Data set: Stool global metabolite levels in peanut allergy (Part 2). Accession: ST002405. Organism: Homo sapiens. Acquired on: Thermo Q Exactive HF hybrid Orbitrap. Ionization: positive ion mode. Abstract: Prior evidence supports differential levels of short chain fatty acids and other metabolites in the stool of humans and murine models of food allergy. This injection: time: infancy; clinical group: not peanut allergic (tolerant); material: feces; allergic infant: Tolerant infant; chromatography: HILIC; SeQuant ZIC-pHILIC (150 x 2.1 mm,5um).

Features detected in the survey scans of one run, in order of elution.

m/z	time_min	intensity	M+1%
139.0182	5.35	1.2e5	-
124.3680	5.35	1.0e5	-
210.1342	5.35	1.0e5	-
166.0726	5.37	3.4e5	18
252.1080	5.37	3.3e5	-
253.1190	5.37	3.2e5	-
234.1346	5.37	2.8e5	-
134.0815	5.37	1.9e5	-
206.0929	5.37	1.5e5	-
298.1147	5.37	1.4e5	-
210.1357	5.37	1.3e5	-
72.0815	5.37	1.1e5	-
203.1919	5.37	1.1e5	-
239.1381	5.37	1.1e5	-
180.1598	5.37	1.0e5	-
364.2709	5.37	9.9e4	-
226.0717	5.37	9.9e4	-
326.1701	5.37	9.8e4	-
369.2245	5.37	9.8e4	-
139.0505	5.40	2.1e5	-
180.0880	5.40	1.6e5	-
351.1744	5.40	1.4e5	-
280.1374	5.40	1.3e5	-
364.2675	5.40	1.3e5	-
217.0691	5.40	1.2e5	-
211.1190	5.40	1.2e5	-
334.1956	5.40	9.8e4	-
306.1321	5.42	3.5e5	-
306.1347	5.42	3.2e5	-
124.0892	5.42	1.6e5	-
352.1844	5.42	1.5e5	-
140.0710	5.42	1.4e5	-
298.1118	5.42	1.4e5	-
187.0795	5.42	1.3e5	-
294.1460	5.42	1.2e5	-
247.1280	5.45	5.8e5	-
227.1221	5.45	3.2e5	-
196.0970	5.45	2.0e5	-
166.0504	5.45	1.7e5	-
377.1899	5.45	1.6e5	-
299.1304	5.45	1.5e5	-
224.1036	5.45	1.4e5	-
90.0920	5.45	1.3e5	-
197.0924	5.45	1.3e5	-
195.0863	5.45	1.3e5	-
159.0654	5.45	1.3e5	-
174.0552	5.45	1.2e5	-
306.1432	5.45	1.2e5	-
213.1233	5.45	1.1e5	-
242.0490	5.45	9.9e4	-
267.0821	5.47	6.0e5	-
199.0830	5.47	3.2e5	-
234.1334	5.47	2.8e5	-
280.1373	5.47	2.6e5	-
90.0557	5.47	2.1e5	-
192.0690	5.47	1.9e5	-
134.0816	5.47	1.9e5	-
253.0631	5.47	1.8e5	-
124.0534	5.47	1.7e5	-
124.0243	5.47	1.7e5	-
123.9894	5.47	1.6e5	-
198.0763	5.47	1.6e5	-
248.1502	5.47	1.4e5	-
365.1902	5.47	1.3e5	-
234.0866	5.47	1.3e5	-
254.1240	5.47	1.3e5	-
180.0886	5.47	1.2e5	-
123.7130	5.47	1.1e5	-
280.1162	5.47	1.1e5	-
147.0849	5.47	1.0e5	-
288.1429	5.47	1.0e5	-
146.0273	5.47	9.7e4	-
255.1328	5.49	3.4e5	9
121.0512	5.49	2.5e5	-
177.0761	5.49	2.4e5	-
81.0535	5.49	1.7e5	-
294.1432	5.49	1.6e5	-
130.0867	5.49	1.4e5	-
265.0479	5.49	1.3e5	-
361.1983	5.49	1.2e5	-
306.1460	5.49	1.2e5	-
123.7117	5.51	1.9e5	-
124.3688	5.51	1.7e5	-
125.0712	5.51	1.6e5	-
241.1534	5.51	1.4e5	-
242.0470	5.51	1.3e5	-
248.0215	5.51	1.2e5	-
237.0881	5.51	1.2e5	-
265.0500	5.51	1.1e5	-
125.0369	5.54	3.6e5	-
148.0972	5.54	1.7e5	-
109.0324	5.54	1.7e5	-
204.1236	5.54	1.7e5	-
241.1554	5.54	1.6e5	-
174.0766	5.54	1.2e5	-
150.0552	5.54	9.8e4	-
165.0662	5.56	5.4e5	-
206.0813	5.56	3.7e5	-
146.0604	5.56	3.6e5	-
199.0829	5.56	3.1e5	-
